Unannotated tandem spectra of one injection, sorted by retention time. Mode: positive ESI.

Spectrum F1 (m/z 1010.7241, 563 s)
1010.722:433 833.471:44 790.439:85 789.444:211 548.855:42 548.354:61 309.273:72 308.268:197 307.263:999 264.238:42 263.238:205 245.226:118 206.056:47 188.103:40 177.114:86 165.127:57 133.087:161 109.101:49

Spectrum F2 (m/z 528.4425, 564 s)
528.448:52 429.370:46 205.123:65 192.140:163 191.138:736 167.099:54 166.095:270 165.091:999 114.056:42 100.076:140 88.077:67

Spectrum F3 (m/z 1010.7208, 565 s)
1010.722:400 833.471:87 790.456:64 789.446:230 645.513:39 548.850:49 548.359:62 439.343:40 309.277:44 308.265:188 307.264:999 263.237:163 245.226:131 177.106:54 149.132:39 133.086:177 97.103:40 89.062:50

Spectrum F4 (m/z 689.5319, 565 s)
689.532:999 308.265:45 307.261:108 62.075:35

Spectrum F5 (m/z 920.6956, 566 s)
774.048:61 702.397:73 701.395:303 658.369:123 657.368:419 601.480:92 569.306:73 489.448:141 488.447:204 309.274:58 308.268:205 307.263:999 264.239:60 263.237:342 245.226:199 177.112:92 165.091:152 133.088:174

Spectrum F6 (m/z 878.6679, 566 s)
876.933:87 876.583:70 603.534:76 578.523:106 577.516:146 576.507:104 575.505:144 446.435:148 309.275:78 308.265:242 307.263:999 305.981:79 263.238:232 245.227:124 177.113:125 165.092:385 133.087:243 89.061:97

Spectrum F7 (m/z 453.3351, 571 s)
189.089:147 188.042:115 187.035:999 165.091:74

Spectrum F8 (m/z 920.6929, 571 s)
702.396:101 701.395:256 658.374:116 657.366:415 601.482:80 489.450:60 488.445:227 482.314:66 321.241:61 308.266:228 307.263:999 281.250:65 264.240:59 263.236:327 245.228:187 177.113:57 165.091:121 133.087:114

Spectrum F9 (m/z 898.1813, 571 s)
752.033:64 658.375:99 657.365:276 613.342:291 601.519:78 601.475:70 474.432:101 321.238:73 309.275:58 308.268:255 307.263:999 264.241:77 263.237:309 245.227:226 177.111:72 165.091:292 133.086:149 89.061:101

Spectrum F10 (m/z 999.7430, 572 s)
789.445:24 600.508:31 599.503:104 351.293:34 309.275:73 308.267:189 307.263:999 306.279:157 281.247:20 264.242:43 263.238:112 246.227:17 245.227:48 184.073:18 177.112:56 147.118:22 133.086:104 89.059:28

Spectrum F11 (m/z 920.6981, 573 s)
702.401:107 701.394:272 658.369:122 657.367:348 601.478:75 569.313:69 489.448:97 488.445:187 482.314:53 308.267:290 307.264:999 281.247:59 263.238:361 246.231:56 245.226:192 177.112:65 165.091:117 133.087:98

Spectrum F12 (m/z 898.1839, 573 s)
752.038:56 658.371:66 657.367:214 614.343:69 613.340:260 601.511:71 601.489:57 474.430:57 460.305:54 308.266:170 307.263:999 281.250:56 263.237:282 245.228:162 177.112:67 165.091:216 133.087:106 97.103:74

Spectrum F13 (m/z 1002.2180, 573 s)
1002.217:397 789.441:42 601.520:57 600.511:42 599.502:119 351.291:36 309.275:68 308.267:226 307.263:999 306.280:242 264.242:36 263.237:164 245.227:85 177.113:41 165.093:31 161.132:29 133.087:59 123.115:28

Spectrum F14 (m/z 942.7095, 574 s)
745.417:66 702.396:53 701.394:94 657.371:116 613.343:126 517.446:135 516.440:362 455.392:59 309.279:59 308.266:205 307.263:999 263.237:255 245.227:128 191.141:55 177.112:57 165.092:219 133.086:84 89.060:53

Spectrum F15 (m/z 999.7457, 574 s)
789.449:27 600.505:33 599.499:70 351.286:30 333.274:26 309.270:60 308.266:175 307.264:999 306.277:145 289.250:24 264.242:34 263.238:120 245.226:63 177.113:40 166.090:24 133.088:89 123.117:25 89.061:30

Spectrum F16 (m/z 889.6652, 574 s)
658.379:84 657.370:268 613.340:168 461.453:97 460.449:153 460.422:125 429.371:145 308.266:241 307.263:999 283.998:95 263.237:238 245.226:185 195.123:68 177.113:95 166.097:98 165.091:952 133.088:217 123.118:68

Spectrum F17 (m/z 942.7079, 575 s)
919.593:49 701.394:112 657.369:89 614.342:53 613.339:108 518.464:51 517.447:98 516.441:353 455.390:61 309.276:50 308.268:180 307.263:999 263.236:177 245.226:104 191.137:63 177.113:78 165.091:200 133.087:129

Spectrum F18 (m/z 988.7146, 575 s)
988.711:324 986.336:38 985.991:38 985.654:32 789.445:51 746.408:36 745.420:102 526.343:44 309.275:75 308.267:180 307.264:999 263.236:209 245.227:113 177.112:74 165.094:48 137.135:43 133.089:129 95.086:33

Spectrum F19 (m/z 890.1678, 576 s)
658.369:58 657.366:180 614.344:68 613.340:193 460.451:120 460.420:115 430.379:61 429.372:130 309.276:55 308.266:237 307.263:999 264.242:67 263.237:288 245.226:158 177.110:76 166.093:149 165.092:987 133.086:178

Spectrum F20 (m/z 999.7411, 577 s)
600.520:34 599.505:61 363.242:27 351.287:33 341.230:23 309.276:50 308.268:214 307.263:999 306.278:158 289.249:21 281.251:22 264.238:21 263.238:134 245.226:46 177.113:49 165.130:20 133.086:91 95.086:26

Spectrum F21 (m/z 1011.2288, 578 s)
1011.226:773 1009.712:43 1009.653:47 833.476:55 790.451:73 789.447:202 548.858:62 548.362:75 365.270:44 309.275:44 308.267:239 307.263:999 281.245:69 263.237:210 245.226:120 177.111:64 166.088:63 133.087:127

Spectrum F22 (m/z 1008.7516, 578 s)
833.476:52 791.450:39 790.446:62 789.447:201 548.857:40 548.357:42 309.279:98 308.268:206 307.264:999 281.248:49 264.237:53 263.238:181 245.227:138 221.139:40 177.112:72 133.087:126 111.119:36 89.061:42

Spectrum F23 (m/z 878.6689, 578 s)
876.933:77 578.523:69 577.518:115 575.501:76 550.439:74 450.467:68 447.445:77 446.437:125 309.275:60 308.268:254 307.263:999 264.244:62 263.236:180 245.227:85 177.113:98 165.092:255 133.087:174 89.062:71

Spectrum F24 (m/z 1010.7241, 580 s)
1010.723:624 833.481:58 790.450:70 789.445:226 657.364:36 548.857:52 548.358:77 309.273:48 308.266:201 307.263:999 281.246:70 264.239:53 263.235:186 245.225:107 177.111:41 133.086:110 111.118:37 89.060:48

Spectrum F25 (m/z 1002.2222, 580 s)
1002.219:421 1000.340:30 833.468:30 789.439:51 600.503:44 599.503:86 351.292:29 309.276:56 308.266:220 307.263:999 306.279:157 263.236:158 246.230:30 245.225:87 177.111:40 133.086:70 109.101:28 89.061:32

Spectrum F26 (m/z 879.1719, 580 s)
877.599:103 877.265:133 876.932:111 613.336:49 578.526:55 577.515:60 576.507:64 450.466:68 309.278:96 308.268:204 307.264:999 263.238:193 245.227:96 177.112:93 165.091:208 133.086:196 109.103:56 89.061:69

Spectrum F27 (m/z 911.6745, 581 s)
908.506:71 702.398:46 701.394:140 658.373:57 657.370:165 549.436:54 488.448:162 486.436:58 309.275:55 308.267:225 307.264:999 305.981:215 263.238:190 245.226:98 177.112:83 165.091:101 133.087:161 89.061:62

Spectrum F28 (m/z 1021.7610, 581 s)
1020.035:43 1019.704:42 1018.707:28 439.346:24 351.291:38 341.231:28 309.276:69 308.266:242 307.264:999 306.280:32 289.255:36 263.237:132 245.226:69 239.151:29 195.122:27 177.112:62 133.086:76 89.062:36

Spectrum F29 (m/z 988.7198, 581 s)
988.710:319 985.333:44 789.443:47 746.426:53 745.417:102 309.279:58 308.267:230 307.263:999 281.247:39 264.239:53 263.237:160 245.229:97 195.124:40 177.114:74 165.090:41 133.086:146 109.101:49 89.059:47

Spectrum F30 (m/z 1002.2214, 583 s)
1002.223:336 833.473:29 789.441:37 601.508:26 600.502:27 599.506:56 351.292:26 309.275:46 308.268:217 307.264:999 306.278:126 281.245:23 263.237:131 245.227:63 177.111:52 135.118:24 133.087:80 89.061:32

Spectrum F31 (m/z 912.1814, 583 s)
909.652:42 701.391:111 658.371:57 657.368:145 549.428:42 488.447:143 486.432:73 309.273:63 308.268:222 307.263:999 305.982:93 264.242:63 263.237:210 245.226:122 177.112:69 165.093:95 133.086:127 123.117:43

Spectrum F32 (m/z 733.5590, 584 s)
733.559:999 730.986:17 455.319:11 454.321:56 453.319:261 308.277:23 307.262:58 263.231:13 184.074:56 183.143:11 165.093:18 95.089:13 89.061:13

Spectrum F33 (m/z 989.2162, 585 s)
989.214:326 985.665:35 789.451:34 746.424:36 745.422:93 560.471:30 526.344:34 309.277:75 308.267:222 307.263:999 264.242:40 263.236:149 245.227:92 193.157:29 177.112:84 165.091:37 161.131:26 133.086:164

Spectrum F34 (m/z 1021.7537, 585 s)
1020.038:47 1019.691:55 879.736:24 351.287:28 309.274:54 308.267:249 307.263:999 283.178:23 263.240:69 245.226:68 239.150:36 195.124:40 177.114:27 161.132:29 133.087:123 109.101:30 95.086:30 89.061:38

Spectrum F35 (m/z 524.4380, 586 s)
522.599:59 381.331:15 205.121:32 203.144:13 192.141:139 191.139:999 177.088:12 166.095:140 165.091:970 148.096:53 137.096:26 113.085:11 109.107:10 88.077:38

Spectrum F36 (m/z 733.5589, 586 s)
733.560:999 731.538:16 730.477:32 455.319:17 454.323:105 453.319:316 428.357:17 309.266:22 308.266:21 307.262:138 263.235:21 245.228:17 184.072:66 165.090:25 133.086:18 89.059:19

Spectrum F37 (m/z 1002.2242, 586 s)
1002.217:380 789.447:49 600.509:34 599.500:57 363.246:24 351.290:30 309.275:68 308.267:229 307.264:999 306.279:123 289.254:23 283.176:22 264.241:38 263.237:124 245.226:70 177.112:42 133.086:82 109.101:29

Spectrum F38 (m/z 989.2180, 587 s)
989.215:328 987.711:27 789.442:37 745.416:74 560.475:27 365.273:30 351.291:26 309.273:31 308.267:212 307.263:999 281.250:32 263.237:149 245.226:97 177.112:73 165.091:53 161.131:26 133.087:113 89.063:36

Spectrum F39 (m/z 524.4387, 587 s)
522.596:45 429.369:16 205.123:43 192.142:92 191.139:965 177.093:15 173.129:15 167.098:16 166.095:125 165.092:999 148.096:26 138.101:11 137.097:28 113.085:15 109.102:10 88.077:43

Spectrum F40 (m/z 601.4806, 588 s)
601.481:999 599.552:19 598.564:41 332.273:25 331.263:32 322.244:86 321.241:464 308.270:20 307.265:30

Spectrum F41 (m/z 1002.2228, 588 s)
1002.219:375 833.463:24 790.445:24 789.446:41 599.507:81 351.293:33 309.276:54 308.267:204 307.264:999 306.278:119 264.240:28 263.238:121 246.228:29 245.227:92 177.113:56 147.115:32 133.086:94 89.062:29

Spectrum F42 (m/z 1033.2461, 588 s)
1033.238:440 834.472:33 833.471:110 601.480:48 570.868:54 570.368:43 309.277:71 308.266:252 307.263:999 283.174:33 263.238:182 245.227:97 239.148:43 195.124:39 177.112:64 133.087:126 109.101:40 89.061:52

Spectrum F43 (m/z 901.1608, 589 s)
901.160:999 658.368:48 657.367:184 614.343:70 613.343:177 601.482:64 474.430:112 429.369:54 309.274:52 308.267:167 307.263:777 264.241:54 263.237:208 245.226:133 177.113:68 165.091:352 133.086:107 89.060:51

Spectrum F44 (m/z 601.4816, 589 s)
601.481:999 599.568:46 598.556:130 471.297:42 332.266:56 331.259:41 323.251:35 322.241:70 321.241:305 307.264:75 100.080:37

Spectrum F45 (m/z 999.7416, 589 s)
789.452:26 599.505:58 439.342:20 351.289:36 333.279:23 309.276:54 308.268:214 307.263:999 306.279:72 289.253:24 281.248:22 264.242:27 263.237:94 245.225:57 177.112:61 133.086:90 111.118:20 109.102:33

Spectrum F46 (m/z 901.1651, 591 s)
901.160:999 658.372:68 657.368:165 614.340:54 613.342:139 601.480:50 474.431:89 429.372:59 321.240:55 309.273:41 308.266:155 307.264:739 264.240:49 263.237:189 245.227:110 177.113:55 165.091:305 133.088:115

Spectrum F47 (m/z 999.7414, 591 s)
789.443:22 599.506:29 351.289:28 333.285:29 309.274:56 308.266:201 307.264:999 306.280:82 283.173:20 281.246:21 264.240:21 263.236:110 245.226:64 195.123:20 177.114:54 133.087:83 95.087:22 89.061:22

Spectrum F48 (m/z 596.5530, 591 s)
596.553:999 371.296:32 332.264:67 331.261:420 330.256:514 330.192:20 321.239:22 307.258:34 177.092:40 166.096:26 165.093:172

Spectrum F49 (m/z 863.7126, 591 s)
863.709:999 583.473:102 437.455:93 436.451:260 432.451:64 431.447:144 430.440:81 419.424:88 417.407:87 401.415:78 309.278:93 308.267:159 307.262:895 263.237:98 245.226:74 166.095:74 165.091:607 133.087:150

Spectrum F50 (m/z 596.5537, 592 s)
596.554:999 372.297:24 371.296:28 332.265:76 331.263:394 330.254:496 307.266:39 302.259:22 191.108:23 177.091:68 165.093:135

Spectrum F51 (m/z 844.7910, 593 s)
844.790:360 418.430:66 417.428:347 416.426:999 414.409:43 399.397:76 309.277:51 308.267:137 307.263:543 263.238:206 245.228:126 184.073:396 179.145:44 177.113:50 166.096:72 165.091:819 149.133:63 133.086:87

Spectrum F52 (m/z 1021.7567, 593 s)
1020.040:50 1019.709:32 963.623:24 351.290:34 309.275:53 308.267:229 307.263:999 289.255:24 283.174:24 263.237:82 246.232:20 245.227:59 195.123:34 177.113:30 163.147:22 135.119:21 133.086:92 89.061:39

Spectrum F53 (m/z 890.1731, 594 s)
658.369:98 657.365:326 614.339:65 613.340:232 460.449:115 429.373:136 309.274:62 308.266:226 307.263:999 264.238:52 263.237:257 245.226:222 177.112:99 166.093:69 165.091:701 133.086:165 109.100:54 95.086:62

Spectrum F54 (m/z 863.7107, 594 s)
863.710:999 583.475:87 438.464:65 437.456:88 436.452:320 432.451:77 431.445:141 430.443:90 419.424:77 417.411:88 309.276:92 308.268:167 307.263:999 263.237:189 245.226:107 166.094:90 165.091:781 133.086:150

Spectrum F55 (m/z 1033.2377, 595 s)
1033.236:302 877.501:27 834.473:34 833.468:96 657.371:27 309.276:56 308.268:279 307.263:999 289.252:32 281.248:29 263.236:150 245.226:101 239.150:30 195.123:37 177.111:59 133.086:115 95.084:27 89.061:43

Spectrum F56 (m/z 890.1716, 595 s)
658.373:98 657.368:249 614.345:58 613.340:245 460.450:94 460.418:55 429.374:93 309.278:87 308.266:276 307.264:999 264.241:62 263.237:235 245.226:158 177.113:104 166.094:84 165.091:674 133.086:155 89.061:66

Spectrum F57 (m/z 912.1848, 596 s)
702.396:59 701.392:137 658.365:57 657.367:188 569.313:40 488.446:113 486.432:70 309.274:56 308.266:208 307.263:999 264.242:46 263.238:213 246.230:39 245.226:154 177.112:90 165.090:65 133.087:118 89.060:42

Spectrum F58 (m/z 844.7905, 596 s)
844.793:341 429.370:50 418.434:52 417.429:339 416.426:999 399.401:55 309.278:80 308.267:123 307.264:677 263.236:195 245.228:143 184.074:317 166.093:118 165.091:803 163.150:43 149.133:42 133.086:94 109.101:46

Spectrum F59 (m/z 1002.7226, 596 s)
1002.721:238 790.449:20 789.445:60 599.508:44 351.290:25 309.273:42 308.267:183 307.264:999 306.280:88 281.250:21 264.239:22 263.237:124 245.227:75 177.112:38 133.086:76 109.103:25 95.086:20 89.061:24

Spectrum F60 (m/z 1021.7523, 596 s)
1020.032:39 1019.695:29 1007.646:23 351.291:41 341.230:24 333.281:24 309.277:67 308.267:222 307.263:999 263.237:119 246.228:23 245.226:39 239.147:25 195.123:34 177.113:53 133.087:68 95.086:24 89.061:25

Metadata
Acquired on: maXis
Study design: Untargeted LC-MS/MS metabolomics of non-fermented liquid foods and beverages such as sauces, juices, milks and sodas, from the Global FoodOmics project. Samples are ethanol extracts of diverse food items, with blanks and a standard mix as controls.
Run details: run type: blank; method: C18 RP-UHPLC, positive mode, maXis Impact
Study: GFOP - Food - Plate8 normalLQ
